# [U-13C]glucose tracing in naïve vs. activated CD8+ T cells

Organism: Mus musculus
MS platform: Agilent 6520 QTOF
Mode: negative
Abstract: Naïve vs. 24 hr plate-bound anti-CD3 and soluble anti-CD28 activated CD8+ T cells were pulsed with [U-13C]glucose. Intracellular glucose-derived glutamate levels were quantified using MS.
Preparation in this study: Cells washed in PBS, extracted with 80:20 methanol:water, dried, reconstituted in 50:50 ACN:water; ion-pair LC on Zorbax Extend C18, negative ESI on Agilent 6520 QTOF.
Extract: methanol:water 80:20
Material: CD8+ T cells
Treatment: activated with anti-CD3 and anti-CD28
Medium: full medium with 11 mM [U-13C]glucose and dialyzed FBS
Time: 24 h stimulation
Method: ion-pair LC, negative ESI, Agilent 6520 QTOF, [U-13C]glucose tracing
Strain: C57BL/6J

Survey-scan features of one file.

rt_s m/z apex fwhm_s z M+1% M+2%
449 318.061 4.0e3 3 - - -
449 354.063 3.8e3 6 - - -
449 133.032 2.8e3 4 - - -
449 482.078 1.4e3 3 - - -
449 283.050 1.3e3 3 - - -
449 309.085 1.3e3 4 - - -
449 185.074 1.2e3 3 - - -
450 399.155 1.5e3 5 - - -
450 187.995 1.5e3 2 - - -
450 223.049 1.2e3 4 - - -
450 494.168 3.1e3 3 - - -
450 982.992 1.4e3 23 - - -
450 134.865 1.3e3 19 - - -
450 333.123 1.2e3 3 - - -
450 176.935 1.7e3 15 - - -
450 299.066 1.7e3 4 - - -
450 443.038 1.6e3 2 - - -
451 303.012 3.5e3 5 - - -
451 300.070 1.5e3 3 - - -
451 400.993 1.7e3 6 - - -
451 421.053 1.7e3 5 - - -
451 114.991 1.3e3 1 - - -
452 219.977 1.6e3 6 - - -
452 197.970 1.5e3 7 - - -
452 259.967 4.1e3 10 - - -
453 288.084 1.5e3 9 - - -
453 378.026 1.2e3 4 - - -
454 279.056 1.3e3 6 - - -
454 194.944 2.1e3 19 - - -
455 356.067 1.5e3 4 - - -
455 98.959 1.4e3 19 - - -
455 307.103 1.4e3 2 - - -
455 315.140 1.3e3 3 - - -
455 226.981 1.7e3 12 - - -
456 229.077 1.5e3 1 - - -
457 114.991 1.5e3 12 - - -
458 391.122 2.1e3 6 - - -
458 467.140 1.2e3 7 - - -
458 210.963 1.2e3 15 - - -
458 216.921 1.9e3 16 - - -
459 164.954 3.4e3 19 - - -
459 399.154 3.3e3 3 - - -
459 353.148 2.1e3 5 - - -
459 229.087 1.6e3 2 - - -
459 300.050 1.2e3 4 - - -
460 229.075 1.4e3 4 - - -
461 226.979 2.1e3 17 - - -
461 313.135 1.3e3 3 1 30 -
462 405.087 1.2e3 3 - - -
462 211.075 1.2e3 2 - - -
462 315.141 2.4e3 3 1 28 -
462 471.031 1.8e3 2 - - -
463 472.033 1.2e3 6 - - -
463 450.048 2.7e3 4 - - -
463 449.045 4.3e3 4 - - -
463 350.069 2.3e3 5 - - -
463 703.151 1.2e3 3 - - -
463 451.045 1.5e3 3 - - -
464 419.059 2.5e3 5 - - -
464 420.062 1.6e3 5 - - -
464 471.027 2.2e3 5 - - -
464 354.081 4.4e3 5 1 34 -
465 296.053 1.2e3 4 - - -
466 114.992 1.3e3 6 - - -
467 258.038 2.7e3 4 - - -
467 294.952 1.2e3 3 - - -
467 261.048 2.7e3 3 - - -
468 333.030 1.2e3 8 - - -
468 343.090 2.7e3 4 - - -
468 280.038 2.7e3 4 - - -
468 385.003 1.3e3 10 - - -
468 264.042 1.3e3 8 - - -
469 216.923 1.5e3 3 - - -
469 363.025 1.3e3 2 - - -
469 370.064 1.2e3 1 - - -
469 237.090 1.2e3 19 - - -
470 367.065 2.7e3 7 - - -
470 356.170 2.0e3 4 - - -
470 461.135 1.2e3 5 - - -
471 445.192 4.6e3 4 1 19 -
471 369.056 4.0e3 7 - - -
471 314.123 2.0e3 4 - - -
471 391.039 1.6e3 7 - - -
471 233.059 1.4e3 6 - - -
471 437.183 1.2e3 5 1 26 -
471 489.154 1.2e3 5 - - -
471 557.303 4.1e3 3 1 26 34
471 521.327 4.0e3 3 1 26 -
471 154.973 1.7e3 4 - - -
471 565.289 1.4e3 4 - - -
471 309.077 1.3e3 5 - - -
471 231.062 3.7e3 5 - - -
472 370.060 1.6e3 8 - - -
472 641.280 1.4e3 2 - - -
472 363.029 1.2e3 4 - - -
472 204.970 1.4e3 5 - - -
472 382.119 1.3e3 3 - - -
474 334.124 3.9e3 3 - - -
474 342.152 3.4e3 2 - - -
474 241.011 2.6e3 5 - - -
474 340.144 1.7e3 3 1 34 -
474 340.147 1.8e3 3 1 34 -
474 335.129 1.5e3 22 - - -
475 267.057 1.5e3 6 - - -
475 280.040 1.2e3 3 - - -
475 350.155 1.4e3 2 - - -
475 69.069 1.4e3 2 - - -
476 225.098 1.4e3 3 - - -
476 252.038 3.3e3 2 - - -
476 222.050 3.0e3 2 - - -
476 274.017 3.4e3 3 1 15 -
476 222.049 2.8e3 3 - - -
476 443.090 1.2e3 2 - - -
476 331.113 1.6e3 2 - - -
476 212.021 1.3e3 3 - - -
477 213.085 2.8e3 4 - - -
477 328.062 1.5e3 13 - - -
478 322.045 1.2e3 12 - - -
478 280.037 1.2e3 5 - - -
478 329.066 1.5e3 5 - - -
478 216.922 1.8e3 16 - - -
479 385.006 1.2e3 4 - - -
480 351.071 1.5e3 9 - - -
480 164.954 3.0e3 13 - - -
481 196.035 1.8e3 11 - - -
481 289.115 4.4e3 2 1 23 -
481 291.122 2.1e3 2 - - -
481 329.069 1.2e3 1 - - -
481 131.082 2.3e3 2 - - -
481 291.119 2.1e3 3 - - -
481 191.019 2.0e3 10 - - -
481 292.123 1.6e3 3 - - -
481 311.095 1.2e3 3 - - -
481 387.085 1.7e3 2 1 28 -
482 193.026 4.8e3 10 - - -
482 195.032 2.6e3 11 - - -
482 98.959 1.2e3 9 - - -
482 194.031 1.2e3 4 - - -
483 280.038 1.2e3 2 - - -
483 957.969 1.5e3 15 - - -
483 385.000 1.4e3 7 - - -
484 333.031 1.3e3 7 - - -
484 134.865 1.3e3 13 - - -
485 187.011 1.8e3 8 - - -
486 114.990 1.4e3 19 - - -
486 184.001 1.8e3 9 - - -
486 226.979 1.7e3 6 - - -
486 248.961 1.3e3 1 - - -
487 327.066 4.5e3 18 - - -
487 174.827 1.5e3 4 - - -
488 168.835 3.1e3 4 - - -
488 170.833 4.0e3 4 - - -
488 172.830 3.1e3 4 - - -
488 154.931 1.4e3 3 - - -
488 116.928 1.8e3 17 - - -
489 248.964 1.4e3 7 - - -
490 677.069 1.5e3 3 1 54 86
490 657.112 1.2e3 5 - - -
491 196.036 2.6e3 7 - - -
491 709.110 3.0e3 4 - - -
491 194.029 2.5e3 6 - - -
491 711.116 4.0e3 4 1 53 79
491 197.039 1.2e3 7 - - -
491 195.032 4.1e3 7 - - -
491 639.147 3.4e3 5 - - -
491 191.019 3.1e3 7 - - -
491 716.129 1.5e3 3 - - -
492 715.127 1.9e3 4 - - -
492 712.122 1.8e3 2 - - -
492 641.152 1.6e3 5 - - -
493 634.138 2.6e3 3 - - -
493 642.168 1.2e3 5 - - -
493 640.159 3.1e3 4 - - -
493 643.180 2.3e3 3 - - -
493 644.184 2.2e3 3 - - -
493 226.981 1.2e3 4 - - -
494 427.086 3.6e3 3 1 37 45
494 342.088 2.7e3 4 - - -
495 456.025 1.5e3 3 - - -
495 404.056 3.6e3 3 1 15 -
495 338.075 2.7e3 5 - - -
496 339.079 1.2e3 5 - - -
496 339.074 1.2e3 2 - - -
497 348.107 3.1e3 3 - - -
497 168.042 1.5e3 9 - - -
497 350.111 1.3e3 2 - - -
497 248.962 2.0e3 5 - - -
497 349.110 1.7e3 3 - - -
498 259.022 3.5e3 6 - - -
499 164.954 2.6e3 12 - - -
502 226.979 1.6e3 12 - - -
503 453.079 3.2e3 4 1 36 -
503 538.121 2.2e3 4 1 47 -
503 533.105 1.7e3 4 1 27 -
503 472.050 1.5e3 3 1 46 -
503 449.065 1.3e3 4 - - -
504 446.056 1.9e3 4 - - -
504 358.084 1.8e3 4 - - -
504 195.033 1.7e3 5 - - -
504 196.035 1.2e3 3 - - -
505 549.083 2.9e3 4 - - -
505 770.107 2.0e3 2 1 58 28
505 672.134 1.8e3 8 - - -
505 545.069 3.5e3 3 1 23 -
505 248.961 3.5e3 1 - - -
506 104.929 2.5e3 3 - - -
506 198.891 2.2e3 1 - - -
506 673.136 1.2e3 4 - - -
506 194.924 3.0e3 2 - - -
506 606.007 1.4e3 2 - - -
506 148.931 3.2e3 1 - - -
506 344.849 1.8e3 2 - - -
506 330.828 1.4e3 2 - - -
506 488.786 1.4e3 2 - - -
506 490.782 1.3e3 1 - - -
506 182.898 1.2e3 2 - - -
507 338.859 4.1e3 2 - - -
507 454.838 2.4e3 2 1 30 71
507 240.910 1.3e3 3 - - -
507 328.828 1.2e3 2 - - -
507 180.899 2.9e3 3 - - -
507 136.908 2.9e3 2 - - -
507 336.859 2.2e3 2 - - -
507 310.891 1.6e3 1 - - -
507 726.052 1.2e3 3 1 67 89
507 452.839 2.1e3 2 - - -
507 248.886 1.7e3 4 - - -
507 260.915 1.5e3 4 - - -
507 568.815 1.3e3 2 1 46 55
507 566.819 1.2e3 2 - - -
507 450.841 1.2e3 2 - - -
508 294.879 3.1e3 3 1 26 75
508 422.885 2.3e3 3 1 36 -
508 372.896 1.5e3 3 1 22 -
508 418.889 4.1e3 3 1 37 100
508 534.869 1.8e3 3 1 41 77
508 408.858 1.2e3 2 - - -
508 532.869 1.8e3 3 - - -
508 238.857 1.3e3 5 - - -
508 533.871 1.2e3 3 - - -
509 342.945 2.5e3 11 - - -
509 294.947 1.2e3 3 - - -
509 619.062 1.4e3 6 - - -
509 694.104 2.0e3 11 - - -
509 454.924 1.8e3 2 - - -
510 618.062 2.0e3 10 - - -
510 116.986 1.7e3 12 - - -
510 115.990 1.7e3 14 - - -
510 276.957 1.6e3 2 - - -
510 686.037 1.3e3 9 - - -
510 456.928 1.2e3 6 - - -
510 341.948 2.6e3 11 - - -
510 696.107 1.3e3 10 - - -
510 615.904 1.2e3 3 - - -
510 501.921 3.2e3 9 - - -
510 390.928 2.5e3 10 - - -
510 392.910 2.0e3 1 - - -
510 265.928 1.3e3 11 - - -
510 280.920 1.2e3 15 - - -
510 278.922 3.1e3 14 - - -
510 408.933 1.8e3 14 - - -
510 695.107 1.7e3 10 - - -
510 70.999 1.2e3 14 - - -
511 502.919 4.1e3 9 1 48 39
511 389.940 2.6e3 10 - - -
511 150.946 2.3e3 10 - - -
511 454.927 2.0e3 11 - - -
511 276.954 1.9e3 11 - - -
511 614.902 1.4e3 7 - - -
511 376.911 1.3e3 11 - - -
511 616.900 1.3e3 9 - - -
511 568.906 1.2e3 10 - - -
511 957.970 2.7e3 15 - - -
511 263.931 2.2e3 9 - - -
511 289.948 1.2e3 10 - - -
511 378.908 1.2e3 10 - - -
511 227.967 1.2e3 12 - - -
512 264.928 4.3e3 11 - - -
512 323.943 1.3e3 14 - - -
512 322.941 3.5e3 13 - - -
512 148.949 4.3e3 16 1 16 -
512 392.906 2.1e3 4 - - -
513 956.976 1.7e3 16 - - -
513 208.961 1.8e3 18 - - -
513 324.941 1.5e3 13 - - -
513 456.925 1.2e3 3 - - -
514 210.949 3.0e3 18 - - -
515 294.951 1.3e3 14 - - -
516 164.940 2.4e3 17 - - -
516 170.833 1.3e3 3 - - -
517 392.909 1.8e3 7 - - -
518 170.832 1.6e3 12 - - -
519 294.880 2.1e3 12 - - -
521 248.886 1.9e3 3 - - -
521 622.133 1.2e3 2 - - -
522 305.911 1.5e3 12 - - -
522 128.877 1.4e3 16 - - -
522 170.869 3.3e3 15 - - -
522 164.836 1.3e3 17 - - -
522 354.891 1.3e3 10 - - -
522 69.068 1.2e3 4 - - -
523 126.881 2.0e3 16 - - -
523 226.969 3.3e3 4 - - -
524 172.866 1.9e3 18 - - -
524 248.883 2.3e3 3 - - -
526 982.990 1.4e3 33 - - -
526 69.069 1.4e3 1 - - -
527 180.899 2.7e3 17 - - -
527 136.908 2.0e3 18 - - -
527 336.860 2.4e3 12 - - -
527 240.909 2.9e3 17 - - -
527 240.855 2.1e3 19 - - -
527 258.915 1.7e3 12 - - -
528 226.972 1.6e3 2 - - -
528 673.035 1.4e3 14 - - -
528 238.858 3.1e3 20 - - -
528 196.891 2.9e3 16 - - -
529 102.949 2.9e3 18 - - -
529 617.111 4.3e3 15 - - -
529 618.114 3.8e3 16 - - -
529 672.029 1.4e3 14 - - -
529 622.126 2.3e3 16 - - -
529 316.873 1.3e3 10 - - -
529 612.095 1.2e3 11 - - -
529 226.975 1.4e3 3 - - -
530 614.102 2.0e3 13 - - -
530 309.056 1.9e3 15 - - -
530 164.952 1.2e3 8 - - -
531 641.096 1.6e3 17 - - -
532 136.910 1.4e3 2 - - -
533 168.835 1.6e3 6 - - -
533 529.947 1.6e3 15 1 34 -
534 170.833 2.0e3 7 - - -
534 172.830 1.3e3 9 - - -
534 258.916 1.4e3 12 - - -
535 614.101 1.5e3 5 1 44 -
535 554.981 1.4e3 53 - - -
537 962.410 2.1e3 4 - - -
537 145.941 1.7e3 4 - - -
537 189.931 2.2e3 4 - - -
537 228.064 1.3e3 21 - - -
538 575.080 1.5e3 9 - - -
539 703.069 1.2e3 10 - - -
539 320.886 4.3e3 10 1 11 -
540 450.844 1.8e3 7 - - -
540 126.880 1.4e3 10 - - -
540 310.871 2.6e3 2 - - -
540 372.901 2.2e3 8 - - -
540 170.870 2.1e3 10 - - -
540 130.966 3.0e3 7 - - -
540 166.924 1.3e3 12 - - -
540 164.929 4.3e3 10 - - -
540 434.871 3.6e3 5 - - -
541 242.943 3.2e3 13 - - -
541 294.886 1.7e3 2 - - -
541 502.857 1.4e3 3 - - -
541 226.923 2.6e3 14 - - -
541 502.862 1.4e3 5 - - -
541 180.905 1.7e3 8 - - -
542 172.866 1.3e3 9 - - -
543 310.871 2.3e3 4 - - -
543 248.895 1.6e3 12 - - -
543 294.886 1.4e3 5 - - -
544 660.037 2.4e3 15 - - -
544 662.043 1.3e3 15 - - -
545 154.973 1.2e3 17 - - -
546 180.904 1.3e3 15 - - -
547 598.064 1.2e3 4 - - -
547 1131.486 1.7e3 4 - - -
547 69.069 1.4e3 2 - - -
548 310.869 1.2e3 2 - - -
548 577.087 4.4e3 37 - - -
549 240.855 1.3e3 11 - - -
549 196.893 1.2e3 10 - - -
550 238.859 1.9e3 10 - - -
551 598.065 1.2e3 28 - - -
552 575.080 1.7e3 28 - - -
553 571.066 1.7e3 27 - - -
553 579.093 2.2e3 34 - - -
553 660.038 1.6e3 9 - - -
555 529.948 1.6e3 30 - - -
556 180.906 1.2e3 2 - - -
557 154.973 1.4e3 56 - - -
558 196.892 1.3e3 15 - - -
558 547.956 1.5e3 33 - - -
560 164.938 1.8e3 4 - - -
560 226.977 1.3e3 7 - - -
562 617.116 1.2e3 3 - - -
563 164.937 1.6e3 4 - - -
569 547.957 1.3e3 8 - - -
570 240.909 1.9e3 43 - - -
571 196.893 1.2e3 6 - - -
572 164.937 1.6e3 2 - - -
574 226.977 1.4e3 17 - - -
574 547.956 1.4e3 9 - - -
574 164.941 1.6e3 13 - - -
576 160.841 4.2e3 70 - - -
577 164.940 1.7e3 6 - - -
577 196.893 1.3e3 7 - - -
578 164.835 1.4e3 56 - - -
